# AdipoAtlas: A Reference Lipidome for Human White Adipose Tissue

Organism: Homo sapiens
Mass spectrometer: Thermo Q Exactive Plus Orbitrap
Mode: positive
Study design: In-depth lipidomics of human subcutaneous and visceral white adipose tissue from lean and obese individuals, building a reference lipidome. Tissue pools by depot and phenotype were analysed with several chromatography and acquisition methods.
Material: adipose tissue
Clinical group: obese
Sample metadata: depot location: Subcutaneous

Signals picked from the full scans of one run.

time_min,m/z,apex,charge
6.76,678.506,1.0e6,1
6.76,718.574,9.5e5,1
6.76,754.535,9.1e5,1
6.76,742.573,8.2e5,1
6.76,236.071,8.1e5,-
6.76,291.075,8.1e5,-
6.76,156.042,7.6e5,-
6.76,775.594,7.4e5,1
6.76,571.195,7.3e5,-
6.76,744.590,7.3e5,-
6.76,720.554,6.7e5,1
6.76,807.518,6.2e5,-
6.76,379.095,6.0e5,-
6.76,746.606,5.1e5,1
6.79,177.981,5.2e5,-
6.80,202.109,6.4e5,-
6.81,151.098,2.2e6,-
6.81,786.600,1.2e6,1
6.81,192.124,1.0e6,-
6.81,808.020,5.2e5,2
6.82,518.317,3.1e6,2
6.82,153.113,2.4e6,-
6.82,180.978,2.4e6,1
6.82,496.304,2.1e6,2
6.82,165.051,1.9e6,1
6.82,222.005,1.8e6,1
6.82,262.981,1.8e6,-
6.82,199.039,1.4e6,-
6.82,199.999,1.1e6,-
6.82,211.012,1.1e6,-
6.82,178.109,9.5e5,-
6.82,280.954,8.8e5,-
6.82,344.984,8.3e5,-
6.82,785.505,7.0e5,2
6.82,829.531,6.1e5,2
6.82,158.154,6.0e5,-
6.82,351.001,6.0e5,-
6.82,183.061,5.8e5,-
6.82,784.586,5.6e5,1
6.82,559.367,5.1e5,3
